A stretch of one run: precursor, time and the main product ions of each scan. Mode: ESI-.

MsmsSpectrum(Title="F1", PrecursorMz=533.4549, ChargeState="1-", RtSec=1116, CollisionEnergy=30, peaks=[(59.0139, 34.8), (61.9883, 48.0), (114.8604, 25.9), (451.4518, 100.0)])

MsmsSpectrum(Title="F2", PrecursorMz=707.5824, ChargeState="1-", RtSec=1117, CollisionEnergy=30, peaks=[(158.9750, 96.0), (312.7503, 100.0), (357.2307, 83.8), (632.1636, 87.7)])

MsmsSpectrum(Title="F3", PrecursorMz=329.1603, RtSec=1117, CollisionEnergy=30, peaks=[(59.0138, 100.0), (87.0085, 39.7), (143.0701, 29.1), (177.1992, 25.3), (329.1626, 68.3)])

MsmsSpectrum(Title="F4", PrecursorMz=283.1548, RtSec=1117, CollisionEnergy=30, peaks=[(201.0261, 100.0), (283.1580, 75.0)])

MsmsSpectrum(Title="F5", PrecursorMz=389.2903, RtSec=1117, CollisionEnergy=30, peaks=[(59.0138, 100.0)])

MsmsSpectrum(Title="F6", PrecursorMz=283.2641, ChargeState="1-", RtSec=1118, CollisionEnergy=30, peaks=[(201.0250, 1.0), (283.2642, 100.0)])

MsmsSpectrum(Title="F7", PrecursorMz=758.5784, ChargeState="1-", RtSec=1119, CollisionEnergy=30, peaks=[(118.1600, 87.7), (286.9177, 90.7), (335.2126, 100.0), (640.9229, 97.8)])

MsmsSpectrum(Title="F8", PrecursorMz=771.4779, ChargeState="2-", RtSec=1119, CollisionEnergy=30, peaks=[(152.9974, 10.9), (199.2319, 7.5), (303.2332, 100.0), (304.2396, 15.1), (305.2510, 7.9), (439.2274, 16.9), (490.0469, 8.2)])

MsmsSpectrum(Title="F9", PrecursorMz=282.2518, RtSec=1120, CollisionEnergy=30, peaks=[(58.0121, 5.7), (110.0957, 6.2), (201.0262, 7.5), (225.2400, 5.7), (282.2516, 100.0)])

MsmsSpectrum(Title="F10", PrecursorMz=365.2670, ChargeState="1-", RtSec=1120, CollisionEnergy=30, peaks=[(68.0888, 10.4), (107.1425, 9.4), (113.8433, 9.2), (201.0260, 14.1), (283.2643, 100.0), (309.0914, 9.1), (365.2702, 11.0)])

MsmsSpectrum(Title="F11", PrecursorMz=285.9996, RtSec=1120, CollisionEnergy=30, peaks=[(59.0137, 100.0), (80.0014, 13.3)])

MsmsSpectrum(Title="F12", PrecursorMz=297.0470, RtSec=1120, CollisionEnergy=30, peaks=[(59.0139, 100.0), (125.8902, 57.0), (292.9471, 61.8)])

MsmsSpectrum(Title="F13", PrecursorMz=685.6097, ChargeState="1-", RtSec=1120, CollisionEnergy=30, peaks=[(77.8309, 77.9), (86.7414, 72.9), (113.6546, 87.2), (126.3014, 65.0), (185.2026, 71.6), (188.2079, 79.7), (410.5487, 100.0)])

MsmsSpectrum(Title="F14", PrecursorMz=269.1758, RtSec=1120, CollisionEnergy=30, peaks=[(59.0141, 75.4), (269.1797, 100.0)])

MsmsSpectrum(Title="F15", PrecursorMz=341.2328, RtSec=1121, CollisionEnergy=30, peaks=[(59.0138, 83.5), (88.8743, 48.3), (112.9856, 100.0), (333.1142, 44.8), (341.2349, 84.1)])

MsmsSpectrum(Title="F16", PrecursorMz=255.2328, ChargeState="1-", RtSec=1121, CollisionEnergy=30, peaks=[(173.0452, 0.9), (255.2326, 100.0)])

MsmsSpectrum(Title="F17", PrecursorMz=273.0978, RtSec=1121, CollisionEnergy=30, peaks=[(59.0139, 100.0), (87.0087, 41.5), (213.0780, 72.1), (240.8760, 34.4), (273.1016, 61.5)])

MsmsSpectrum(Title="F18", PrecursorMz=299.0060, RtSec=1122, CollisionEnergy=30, peaks=[(59.0139, 66.0), (87.0085, 34.6), (217.0028, 100.0), (292.8135, 17.3)])

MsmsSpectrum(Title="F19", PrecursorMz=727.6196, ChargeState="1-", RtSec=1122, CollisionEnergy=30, peaks=[(93.8973, 18.0), (97.9845, 18.8), (334.4249, 17.7), (667.6423, 100.0)])

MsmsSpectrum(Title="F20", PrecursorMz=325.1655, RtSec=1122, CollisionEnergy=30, peaks=[(67.9524, 82.0), (281.2115, 100.0)])

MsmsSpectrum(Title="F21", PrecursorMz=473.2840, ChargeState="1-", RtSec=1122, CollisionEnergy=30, peaks=[(50.9641, 12.0), (59.0139, 31.3), (91.8777, 12.2), (105.0818, 10.9), (473.2833, 100.0)])

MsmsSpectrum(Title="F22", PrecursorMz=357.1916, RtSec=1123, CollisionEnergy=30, peaks=[(59.0137, 100.0), (87.0089, 68.7), (137.0816, 51.1), (357.1882, 72.9)])

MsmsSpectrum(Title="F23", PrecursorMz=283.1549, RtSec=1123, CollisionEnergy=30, peaks=[(201.0247, 100.0)])

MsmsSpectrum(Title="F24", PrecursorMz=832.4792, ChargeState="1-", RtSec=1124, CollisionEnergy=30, peaks=[(317.0931, 100.0), (754.0450, 86.1)])

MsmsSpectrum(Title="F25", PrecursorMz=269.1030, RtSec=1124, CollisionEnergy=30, peaks=[(62.0177, 69.9), (76.0837, 88.0), (91.0452, 68.0), (94.9326, 72.2), (251.1683, 100.0)])

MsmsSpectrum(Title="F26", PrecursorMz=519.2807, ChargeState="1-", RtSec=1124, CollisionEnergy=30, peaks=[(59.0139, 100.0), (112.9857, 60.0), (231.1814, 56.0), (423.8585, 57.5)])

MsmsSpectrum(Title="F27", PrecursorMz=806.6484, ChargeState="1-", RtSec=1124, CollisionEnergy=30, peaks=[(116.4900, 4.3), (126.3260, 4.5), (129.4799, 4.4), (141.0167, 100.0), (193.3431, 5.6), (273.5943, 4.9)])

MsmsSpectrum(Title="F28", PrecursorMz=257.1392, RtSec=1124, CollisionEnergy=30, peaks=[(87.0085, 62.6), (153.0924, 51.0), (257.1377, 100.0)])

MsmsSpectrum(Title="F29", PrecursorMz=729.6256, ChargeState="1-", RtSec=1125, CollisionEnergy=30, peaks=[(100.9332, 48.2), (184.9531, 54.0), (281.2495, 100.0), (420.2983, 50.3)])

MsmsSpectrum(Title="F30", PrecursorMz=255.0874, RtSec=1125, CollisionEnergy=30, peaks=[(173.0458, 100.0), (255.0854, 74.5)])

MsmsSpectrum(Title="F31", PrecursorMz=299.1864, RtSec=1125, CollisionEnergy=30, peaks=[(59.0138, 78.7), (77.8780, 19.7), (87.0090, 33.7), (217.0028, 100.0), (299.1900, 59.4)])

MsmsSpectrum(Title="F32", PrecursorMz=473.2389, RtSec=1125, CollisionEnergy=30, peaks=[(59.0139, 100.0), (61.9884, 25.5), (146.9154, 28.3), (158.9753, 27.1), (465.9984, 30.1)])

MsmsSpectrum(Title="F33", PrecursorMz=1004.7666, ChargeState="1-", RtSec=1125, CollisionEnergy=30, peaks=[(114.8553, 36.6), (196.9668, 28.7), (303.2346, 100.0), (997.6152, 31.2)])

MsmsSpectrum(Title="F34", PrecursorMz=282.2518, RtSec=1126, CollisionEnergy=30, peaks=[(52.8977, 6.3), (201.0253, 9.8), (212.7972, 6.5), (282.2521, 100.0)])

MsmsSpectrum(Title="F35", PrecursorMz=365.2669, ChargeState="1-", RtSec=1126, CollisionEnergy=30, peaks=[(59.0137, 18.0), (80.0375, 12.2), (201.0235, 15.8), (283.2637, 100.0), (365.2674, 28.5)])

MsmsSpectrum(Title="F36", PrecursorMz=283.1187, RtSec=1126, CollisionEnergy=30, peaks=[(83.0502, 74.2), (201.0254, 100.0)])

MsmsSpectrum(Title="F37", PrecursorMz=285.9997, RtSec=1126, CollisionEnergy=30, peaks=[(58.9897, 18.6), (59.0138, 100.0)])

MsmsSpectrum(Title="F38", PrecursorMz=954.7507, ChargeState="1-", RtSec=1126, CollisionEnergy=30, peaks=[(99.8871, 16.6), (253.2190, 27.1), (255.2344, 22.1), (267.2333, 100.0), (269.2490, 28.2), (954.7549, 68.3)])

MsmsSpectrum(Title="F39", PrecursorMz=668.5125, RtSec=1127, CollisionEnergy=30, peaks=[(78.8927, 95.7), (91.9804, 90.9), (117.8430, 100.0)])

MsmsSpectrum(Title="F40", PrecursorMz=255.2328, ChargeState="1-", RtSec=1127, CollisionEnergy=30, peaks=[(173.0456, 0.9), (255.2327, 100.0)])

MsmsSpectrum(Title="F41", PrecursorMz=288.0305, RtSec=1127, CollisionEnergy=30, peaks=[(59.0138, 100.0), (185.9623, 5.8), (203.9730, 11.1), (227.9730, 16.1), (228.9795, 4.3)])

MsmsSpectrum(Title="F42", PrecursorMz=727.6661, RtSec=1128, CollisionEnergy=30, peaks=[(100.9341, 54.4), (158.9755, 49.8), (281.2488, 83.0), (667.6317, 100.0)])

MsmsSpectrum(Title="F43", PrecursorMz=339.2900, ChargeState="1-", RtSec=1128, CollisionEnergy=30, peaks=[(53.7015, 13.4), (87.3645, 13.1), (100.7970, 13.8), (107.0265, 15.9), (113.2616, 14.8), (118.2776, 16.1), (130.7673, 14.2), (167.6105, 16.6), (339.2878, 100.0)])

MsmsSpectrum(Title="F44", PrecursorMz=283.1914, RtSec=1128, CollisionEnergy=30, peaks=[(201.0253, 100.0)])

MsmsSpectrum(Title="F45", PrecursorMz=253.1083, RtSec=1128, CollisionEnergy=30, peaks=[(50.2223, 26.2), (59.1065, 28.5), (64.1744, 26.6), (170.5269, 27.4), (171.1026, 31.7), (209.1548, 100.0)])

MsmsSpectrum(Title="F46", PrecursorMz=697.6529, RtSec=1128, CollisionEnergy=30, peaks=[(383.3540, 3.5), (384.3571, 5.1), (411.3900, 6.3), (412.3883, 10.6), (427.4000, 3.6), (454.4238, 4.0), (455.4322, 5.1), (467.4312, 6.1), (679.6390, 3.5), (697.6548, 100.0)])

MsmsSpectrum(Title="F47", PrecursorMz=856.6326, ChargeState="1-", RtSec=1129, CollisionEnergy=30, peaks=[(100.9335, 100.0), (101.9344, 7.3), (158.9755, 71.9), (159.0647, 7.6)])

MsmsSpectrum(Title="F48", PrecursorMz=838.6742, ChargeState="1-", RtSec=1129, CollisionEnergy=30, peaks=[(109.7055, 20.6), (141.0172, 100.0), (371.1564, 21.9), (437.5846, 20.5), (696.6489, 24.5)])

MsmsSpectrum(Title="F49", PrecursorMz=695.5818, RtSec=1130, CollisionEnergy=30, peaks=[(100.9341, 27.1), (158.9749, 22.1), (283.2619, 31.9), (365.3784, 28.7), (383.3507, 33.6), (393.3929, 25.3), (411.3829, 65.0), (454.4285, 38.2), (466.4286, 24.8), (635.6161, 100.0)])

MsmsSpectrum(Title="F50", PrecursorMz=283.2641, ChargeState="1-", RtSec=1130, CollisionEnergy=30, peaks=[(201.0250, 0.8), (283.2641, 100.0)])

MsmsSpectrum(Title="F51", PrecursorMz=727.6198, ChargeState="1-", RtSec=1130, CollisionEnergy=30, peaks=[(148.2134, 63.7), (281.2492, 100.0), (557.7163, 64.2)])

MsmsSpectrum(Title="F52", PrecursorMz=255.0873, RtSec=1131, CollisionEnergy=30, peaks=[(173.0454, 100.0)])

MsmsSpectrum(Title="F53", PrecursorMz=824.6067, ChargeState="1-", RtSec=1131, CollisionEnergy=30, peaks=[(100.9331, 100.0), (130.5925, 77.8), (158.9756, 87.0), (229.4237, 71.5)])

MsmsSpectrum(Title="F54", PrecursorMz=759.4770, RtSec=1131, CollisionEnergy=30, peaks=[(85.0451, 7.8), (152.9962, 21.5), (170.0682, 8.6), (277.2186, 17.3), (279.2346, 21.0), (303.2332, 100.0), (304.2374, 11.0), (305.2488, 34.5), (341.3239, 8.3), (439.2233, 8.3)])

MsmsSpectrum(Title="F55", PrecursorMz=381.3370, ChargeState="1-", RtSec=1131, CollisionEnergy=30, peaks=[(59.0137, 30.2), (64.0007, 18.2), (66.0681, 18.5), (217.0039, 39.8), (281.0165, 21.3), (381.3344, 100.0)])

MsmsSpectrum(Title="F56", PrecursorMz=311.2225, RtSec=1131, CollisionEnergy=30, peaks=[(223.2072, 100.0), (311.2228, 98.4)])

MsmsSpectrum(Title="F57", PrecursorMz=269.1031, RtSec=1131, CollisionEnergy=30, peaks=[(72.9933, 81.9), (143.0734, 100.0), (263.2678, 65.8)])

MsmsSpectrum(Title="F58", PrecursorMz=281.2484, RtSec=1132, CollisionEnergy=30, peaks=[(116.9722, 1.3), (281.2485, 100.0)])

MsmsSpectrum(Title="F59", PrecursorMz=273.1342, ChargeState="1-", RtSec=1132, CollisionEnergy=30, peaks=[(59.0139, 95.7), (87.0087, 57.9), (91.8879, 33.1), (213.0777, 100.0), (273.1362, 92.5)])

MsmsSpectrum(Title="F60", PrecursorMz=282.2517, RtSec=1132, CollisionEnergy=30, peaks=[(92.6084, 6.5), (114.1543, 6.1), (160.6195, 5.9), (282.2513, 100.0)])

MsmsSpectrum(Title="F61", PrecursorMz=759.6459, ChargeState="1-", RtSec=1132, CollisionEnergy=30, peaks=[(100.9336, 8.9), (103.1382, 7.4), (152.9961, 24.0), (277.2181, 28.2), (279.2328, 25.8), (303.2324, 100.0), (304.2344, 9.7), (305.2479, 43.6), (439.2262, 9.5)])

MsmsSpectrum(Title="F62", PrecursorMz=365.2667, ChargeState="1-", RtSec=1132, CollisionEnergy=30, peaks=[(59.0137, 16.7), (101.1385, 9.2), (283.2637, 100.0), (365.2689, 10.6)])

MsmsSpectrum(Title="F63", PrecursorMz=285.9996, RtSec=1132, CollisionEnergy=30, peaks=[(59.0139, 100.0), (95.9871, 19.2), (233.1916, 18.7)])

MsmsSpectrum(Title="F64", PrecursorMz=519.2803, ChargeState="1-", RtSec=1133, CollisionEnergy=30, peaks=[(59.0138, 100.0), (61.9884, 62.6), (107.8680, 56.7), (137.9142, 63.1), (146.0684, 62.5), (163.1553, 66.3), (209.7787, 67.4)])

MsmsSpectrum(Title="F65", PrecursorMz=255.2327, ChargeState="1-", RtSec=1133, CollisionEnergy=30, peaks=[(173.0453, 0.9), (255.2325, 100.0)])

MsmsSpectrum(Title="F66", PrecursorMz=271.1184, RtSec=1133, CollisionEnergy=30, peaks=[(59.0138, 49.6), (69.9510, 30.1), (87.0090, 33.5), (97.0653, 32.6), (104.0723, 36.7), (271.1207, 100.0)])

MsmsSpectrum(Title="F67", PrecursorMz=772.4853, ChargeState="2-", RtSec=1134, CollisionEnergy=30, peaks=[(152.9956, 17.7), (303.1894, 5.6), (303.2330, 100.0), (304.2361, 17.5), (305.2488, 39.3), (306.2532, 5.5), (439.2239, 13.3), (441.2406, 6.2)])

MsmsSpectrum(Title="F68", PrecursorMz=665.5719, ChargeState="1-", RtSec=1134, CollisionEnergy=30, peaks=[(158.9754, 92.5), (248.7307, 98.9), (273.0989, 100.0), (273.3000, 98.1)])

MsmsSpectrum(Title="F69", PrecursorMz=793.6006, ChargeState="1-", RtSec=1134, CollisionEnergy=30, peaks=[(216.4900, 100.0), (336.4629, 96.3), (531.7597, 95.9)])

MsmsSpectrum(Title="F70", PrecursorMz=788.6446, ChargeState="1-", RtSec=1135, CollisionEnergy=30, peaks=[(100.9347, 12.4), (162.9853, 8.9), (288.2921, 100.0), (452.0651, 9.3)])

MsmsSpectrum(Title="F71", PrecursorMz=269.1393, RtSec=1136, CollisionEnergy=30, peaks=[(59.0139, 100.0)])

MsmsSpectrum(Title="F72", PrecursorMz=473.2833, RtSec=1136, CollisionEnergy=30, peaks=[(59.0137, 32.0), (107.2374, 9.1), (171.5098, 9.5), (299.3898, 8.4), (473.2829, 100.0)])

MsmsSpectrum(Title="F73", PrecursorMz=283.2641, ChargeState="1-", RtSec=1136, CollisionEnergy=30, peaks=[(201.0251, 0.8), (283.2642, 100.0)])

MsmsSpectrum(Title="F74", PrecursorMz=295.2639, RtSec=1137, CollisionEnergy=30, peaks=[(64.1855, 17.9), (295.2624, 100.0)])

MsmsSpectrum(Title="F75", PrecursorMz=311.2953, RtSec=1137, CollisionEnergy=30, peaks=[(51.9453, 35.1), (223.2074, 46.1), (311.2982, 100.0)])

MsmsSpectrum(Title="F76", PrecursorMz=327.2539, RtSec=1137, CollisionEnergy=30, peaks=[(59.0139, 100.0), (79.9445, 32.6), (110.0689, 37.7), (113.0610, 32.7), (245.1055, 42.1), (327.2580, 77.4)])

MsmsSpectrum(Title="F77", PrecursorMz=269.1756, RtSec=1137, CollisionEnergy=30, peaks=[(59.0138, 62.4), (269.1773, 100.0)])

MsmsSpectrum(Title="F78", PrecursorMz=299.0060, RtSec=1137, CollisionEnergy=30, peaks=[(59.0140, 85.9), (87.0092, 39.5), (217.0038, 100.0), (253.0859, 24.1)])

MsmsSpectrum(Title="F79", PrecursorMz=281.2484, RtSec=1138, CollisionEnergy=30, peaks=[(116.9723, 1.1), (281.2487, 100.0)])

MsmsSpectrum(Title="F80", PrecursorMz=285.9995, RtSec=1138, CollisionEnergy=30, peaks=[(59.0138, 100.0), (59.0171, 17.8), (225.9797, 18.7)])

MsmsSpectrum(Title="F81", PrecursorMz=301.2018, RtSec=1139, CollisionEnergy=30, peaks=[(59.0139, 100.0), (87.0087, 25.2), (99.0453, 27.7), (101.0308, 27.7), (121.0298, 82.1)])

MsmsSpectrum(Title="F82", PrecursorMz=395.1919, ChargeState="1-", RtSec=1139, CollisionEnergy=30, peaks=[(53.9743, 83.6), (92.9252, 79.6), (162.9347, 100.0), (306.2545, 92.7)])

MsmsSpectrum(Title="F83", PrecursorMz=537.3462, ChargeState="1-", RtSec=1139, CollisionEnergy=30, peaks=[(59.0139, 100.0), (61.9884, 34.3), (94.5041, 35.2), (221.3899, 30.7), (477.3246, 56.2)])

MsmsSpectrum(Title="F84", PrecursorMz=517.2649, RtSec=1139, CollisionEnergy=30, peaks=[(56.4749, 85.2), (59.0139, 98.4), (125.8634, 77.1), (136.3733, 84.3), (334.6207, 84.5), (449.6283, 100.0)])

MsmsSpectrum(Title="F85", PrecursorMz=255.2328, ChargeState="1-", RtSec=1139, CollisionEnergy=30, peaks=[(87.0085, 0.6), (173.0459, 0.9), (255.2326, 100.0)])

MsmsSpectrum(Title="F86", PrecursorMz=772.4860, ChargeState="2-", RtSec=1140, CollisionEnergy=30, peaks=[(152.9954, 14.9), (303.2327, 100.0), (303.2749, 6.2), (304.2360, 22.0), (305.2480, 37.9), (306.2528, 9.2), (439.2278, 13.2), (441.2379, 5.9)])

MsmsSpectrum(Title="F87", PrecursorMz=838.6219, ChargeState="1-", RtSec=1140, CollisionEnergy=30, peaks=[(100.9334, 100.0), (116.7549, 5.8), (158.9754, 60.0), (215.2080, 5.9)])

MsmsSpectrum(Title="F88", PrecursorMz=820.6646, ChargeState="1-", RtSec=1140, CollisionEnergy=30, peaks=[(110.4532, 19.7), (141.0165, 100.0), (144.4709, 18.6), (177.8693, 18.3), (250.3769, 18.1), (258.2480, 20.9)])

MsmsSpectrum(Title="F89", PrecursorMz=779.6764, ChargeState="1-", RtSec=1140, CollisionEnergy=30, peaks=[(382.1275, 18.8), (399.1713, 17.0), (420.7961, 17.8), (737.6659, 100.0), (779.6797, 66.9)])

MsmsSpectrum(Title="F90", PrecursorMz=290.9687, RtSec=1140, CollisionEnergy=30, peaks=[(59.0139, 31.6), (61.0227, 11.6), (61.9882, 100.0), (127.0014, 21.4), (157.8860, 13.4)])

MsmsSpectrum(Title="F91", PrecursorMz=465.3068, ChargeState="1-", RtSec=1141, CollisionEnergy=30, peaks=[(59.0138, 100.0), (61.9881, 15.7), (99.9511, 8.1), (405.2861, 43.6)])

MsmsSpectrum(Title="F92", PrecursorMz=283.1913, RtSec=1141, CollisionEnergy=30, peaks=[(201.0247, 100.0)])

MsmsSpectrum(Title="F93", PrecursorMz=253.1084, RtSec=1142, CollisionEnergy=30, peaks=[(63.9190, 21.6), (200.8874, 21.3), (209.1556, 100.0)])

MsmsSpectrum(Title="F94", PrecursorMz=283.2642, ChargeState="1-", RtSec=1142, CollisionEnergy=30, peaks=[(201.0244, 0.7), (283.2642, 100.0)])

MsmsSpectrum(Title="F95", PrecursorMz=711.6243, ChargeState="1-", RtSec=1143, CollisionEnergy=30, peaks=[(77.0391, 46.4), (425.4057, 44.7), (426.4030, 100.0), (469.4464, 89.6), (481.4375, 59.0)])

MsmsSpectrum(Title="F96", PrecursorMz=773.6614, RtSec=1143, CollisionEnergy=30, peaks=[(116.9740, 8.0), (152.9962, 18.3), (303.2329, 100.0), (304.2373, 31.4), (305.2477, 33.1), (306.2540, 13.9), (367.0009, 7.8), (736.1013, 8.1)])

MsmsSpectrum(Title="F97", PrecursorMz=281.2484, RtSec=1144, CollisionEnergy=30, peaks=[(116.9723, 1.3), (281.2486, 100.0)])

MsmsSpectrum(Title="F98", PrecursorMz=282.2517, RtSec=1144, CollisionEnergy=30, peaks=[(59.0137, 8.2), (92.9920, 8.3), (201.0256, 14.3), (282.2518, 100.0)])

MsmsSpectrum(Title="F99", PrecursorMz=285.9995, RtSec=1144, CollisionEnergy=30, peaks=[(59.0138, 100.0), (117.1397, 12.9), (225.9779, 16.7), (271.7488, 14.6)])

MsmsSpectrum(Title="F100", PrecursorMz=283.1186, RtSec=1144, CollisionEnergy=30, peaks=[(201.0253, 100.0)])

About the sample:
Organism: Caenorhabditis elegans
MS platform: Thermo Orbitrap ID-X Tribrid
Study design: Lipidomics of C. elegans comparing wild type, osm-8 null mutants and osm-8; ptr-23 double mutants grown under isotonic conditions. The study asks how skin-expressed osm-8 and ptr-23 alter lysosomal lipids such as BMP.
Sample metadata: genotype: osm-8(dr170) mutant; material: whole worms (day 1 adults); medium: NGM plates with OP50, 51 mM NaCl; method: negative mode lipidomics, C18; time: day 1 adult
Data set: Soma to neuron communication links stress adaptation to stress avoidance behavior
